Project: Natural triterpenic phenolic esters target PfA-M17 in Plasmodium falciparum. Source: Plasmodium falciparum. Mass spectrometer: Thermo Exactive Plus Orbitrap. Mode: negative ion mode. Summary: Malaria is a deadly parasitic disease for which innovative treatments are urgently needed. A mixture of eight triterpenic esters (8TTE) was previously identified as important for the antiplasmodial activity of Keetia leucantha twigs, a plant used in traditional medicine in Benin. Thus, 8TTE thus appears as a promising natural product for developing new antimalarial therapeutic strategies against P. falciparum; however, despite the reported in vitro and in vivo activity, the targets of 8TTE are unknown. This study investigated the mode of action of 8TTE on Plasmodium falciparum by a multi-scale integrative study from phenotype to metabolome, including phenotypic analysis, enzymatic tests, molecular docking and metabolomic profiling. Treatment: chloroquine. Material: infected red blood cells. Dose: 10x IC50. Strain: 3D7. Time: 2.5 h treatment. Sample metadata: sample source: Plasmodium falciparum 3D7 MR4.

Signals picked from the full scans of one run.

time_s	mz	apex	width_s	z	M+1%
893	343.097	5.8e5	7	-	-
893	221.119	5.7e5	6	-	-
894	191.019	3.8e6	6	-	-
894	282.206	3.6e6	11	1	18
894	392.263	1.9e6	7	1	21
894	242.211	1.0e6	15	-	-
894	203.108	7.3e5	7	-	-
894	241.104	7.1e5	6	-	-
894	358.222	5.4e5	9	1	23
894	191.091	3.8e6	5	-	-
894	315.180	1.5e6	5	1	17
894	384.237	1.4e6	6	1	20
894	266.133	6.5e5	14	-	-
894	224.128	6.1e5	14	1	14
894	327.197	5.6e5	5	-	-
895	264.136	2.0e6	14	-	-
895	316.211	1.8e6	14	-	-
895	388.232	4.9e5	6	1	23
895	141.091	1.1e6	15	-	-
896	317.195	5.6e5	6	1	16
896	258.133	5.1e5	26	1	12
896	226.995	4.7e5	5	-	-
897	226.144	2.8e6	4	1	14
897	386.253	1.4e6	6	1	22
897	186.076	4.4e5	6	-	-
897	286.165	1.4e6	7	1	16
898	270.206	4.2e5	13	-	-
898	273.181	3.9e5	26	-	-
898	144.102	1.0e6	15	1	9
898	139.076	7.9e5	9	-	-
899	298.201	3.8e5	11	-	-
899	142.123	2.1e6	5	-	-
901	228.159	2.6e6	45	-	-
902	121.029	3.0e6	5	-	-
902	303.191	3.0e6	13	-	-
902	214.180	2.8e6	6	-	-
902	204.123	5.3e5	15	-	-
903	240.159	7.8e5	8	1	17
904	142.123	3.3e6	5	1	10
904	171.102	3.8e5	10	-	-
904	174.084	3.8e6	2	-	-
905	144.066	2.6e6	2	1	13
906	225.112	2.0e6	2	-	-
906	333.190	4.2e5	7	1	18
906	402.248	1.1e6	8	1	27
907	143.071	2.4e6	9	1	9
907	347.169	1.6e6	5	1	18
907	258.206	9.6e5	11	1	17
907	247.117	7.3e5	7	1	14
908	225.112	2.4e6	5	1	13
908	319.174	8.0e5	5	1	15
908	291.180	4.1e5	5	-	-
909	170.081	3.4e6	2	-	-
909	146.089	3.3e6	7	1	4
909	374.253	3.8e5	14	1	19
909	156.945	2.7e6	5	-	-
910	372.901	1.1e6	87	-	-
910	287.196	7.6e5	11	1	15
910	191.019	3.4e6	17	-	-
910	214.180	2.5e6	8	-	-
911	188.092	2.8e6	6	1	9
911	341.243	1.3e6	17	-	-
912	274.165	3.3e6	4	-	-
912	217.070	2.5e6	2	-	-
912	320.061	1.8e6	6	1	12
912	227.175	8.0e5	19	-	-
912	142.087	8.4e5	9	-	-
912	256.227	8.2e5	13	1	16
913	192.138	3.7e5	14	-	-
914	217.070	3.7e6	5	1	10
914	189.076	9.2e5	6	1	8
914	202.107	1.1e6	9	1	12
915	128.107	5.7e5	6	-	-
916	159.065	2.7e6	6	1	8
916	344.279	8.9e5	40	1	21
916	285.253	6.2e5	13	1	19
916	610.110	6.2e5	5	1	18
916	304.551	5.3e5	5	2	21
916	345.274	3.1e6	12	1	18
916	299.232	1.6e6	13	1	17
916	300.180	8.4e5	7	1	16
917	359.253	2.4e6	13	1	20
917	399.321	4.5e5	10	1	25
917	284.222	4.0e6	10	1	18
917	335.209	8.2e5	13	1	17
918	172.097	2.0e6	14	1	10
918	268.190	5.8e5	12	1	18
918	355.331	3.4e6	9	1	23
918	301.248	6.3e5	11	-	-
918	329.243	5.0e5	13	-	-
919	300.216	1.3e6	7	1	16
919	174.959	4.3e5	9	-	-
920	137.024	4.0e6	3	1	8
920	344.242	6.1e5	13	1	16
920	332.243	4.3e5	10	-	-
920	343.295	3.9e5	12	1	24
920	302.232	1.1e6	7	1	17
920	137.060	6.0e5	9	-	-
920	169.086	5.4e5	7	-	-
920	357.274	4.2e5	11	1	26
921	214.180	2.7e6	17	-	-
921	401.336	9.3e5	19	-	-
921	182.117	9.1e5	9	1	9
921	246.163	6.9e5	12	-	-
921	402.009	4.2e5	5	-	-
921	203.091	6.7e5	8	-	-
921	343.258	5.5e5	18	1	22
921	198.149	5.4e5	16	-	-
921	304.194	5.2e5	12	-	-
921	174.952	4.4e5	21	-	-
922	355.258	3.7e6	10	1	21
922	290.159	1.6e6	7	1	14
922	230.138	9.6e5	7	1	12
922	266.115	8.1e5	7	1	12
922	290.196	7.6e5	13	-	-
922	247.117	4.4e5	7	-	-
922	503.957	4.0e5	6	-	-
923	391.308	2.8e6	10	1	21
923	286.164	2.8e6	13	1	17
923	171.065	1.7e6	6	1	10
923	465.980	8.9e5	5	-	-
923	268.227	8.6e5	8	1	19
923	246.163	5.3e5	6	-	-
923	383.290	5.1e5	10	1	23
923	246.176	4.5e5	11	-	-
923	262.120	4.3e5	9	-	-
923	332.170	4.2e5	7	-	-
923	394.882	4.1e5	10	-	-
923	196.937	1.3e6	20	-	-
923	375.248	9.7e5	7	1	21
923	331.259	7.6e5	11	-	-
923	406.243	6.6e5	7	1	21
923	413.300	4.4e5	10	-	-
923	356.279	4.1e5	8	1	25
924	143.070	4.1e6	2	-	-
924	169.047	1.3e6	9	1	7
924	420.258	1.2e6	12	1	23
924	392.263	8.1e5	9	1	21
924	406.279	8.6e5	8	1	23
924	404.263	6.6e5	5	1	24
924	292.175	5.3e5	10	1	17
925	334.222	7.2e5	10	1	16
925	229.162	3.8e5	37	-	-
925	158.118	2.4e6	13	-	-
925	270.206	8.0e5	18	1	16
926	174.113	3.6e6	3	-	-
926	390.248	2.9e6	5	1	22
926	185.081	2.5e6	3	1	13
926	162.981	8.2e5	6	-	-
926	200.128	7.9e5	14	1	11
926	168.102	6.1e5	10	-	-
926	225.073	3.9e5	5	-	-
926	318.190	3.8e5	19	-	-
927	372.237	4.5e5	6	1	24
927	442.015	5.1e5	6	-	-
928	491.331	6.0e5	6	1	28
928	432.258	5.2e5	6	1	19
928	185.081	3.2e6	2	1	10
928	265.954	2.8e6	2	-	-
928	504.941	5.4e5	7	-	-
929	402.993	1.3e6	6	1	11
929	290.167	4.2e5	18	-	-
929	748.916	8.1e5	5	1	18
929	208.133	6.5e5	6	-	-
930	166.974	2.7e6	3	-	-
930	286.932	1.9e6	6	-	-
931	289.164	2.7e6	20	-	-
931	214.144	2.2e6	7	1	12
931	264.136	1.7e6	9	1	12
931	135.044	6.3e5	3	-	-
931	302.196	5.8e5	21	1	16
931	258.170	5.4e5	17	1	14
932	658.922	7.0e5	7	-	-
932	552.891	5.6e5	5	-	-
932	462.896	5.7e5	7	-	-
934	400.942	5.7e5	5	1	7
935	300.253	1.1e6	9	1	19
935	771.943	6.5e5	4	1	12
937	426.020	2.2e6	6	1	12
937	527.967	1.9e6	7	1	10
937	288.144	5.9e5	7	1	15
937	703.930	5.7e5	8	1	14
938	357.274	6.0e5	15	1	22
938	397.305	4.2e5	13	1	26
939	480.980	2.6e6	6	1	11
941	547.731	1.3e6	5	2	56
941	314.196	3.8e5	25	1	16
943	404.263	2.3e6	5	1	21
943	489.991	1.2e6	6	1	11
943	411.394	6.5e5	10	1	28
944	285.253	4.7e5	18	1	18
944	545.415	5.0e5	7	1	32
945	298.237	2.8e6	7	1	17
945	256.227	2.2e6	7	1	16
948	332.206	5.1e5	18	1	19
950	368.183	4.4e5	9	1	18
950	283.238	4.3e5	13	1	18
952	272.222	1.2e6	8	1	16
953	345.238	1.4e6	16	1	19
955	270.206	1.4e6	9	1	16
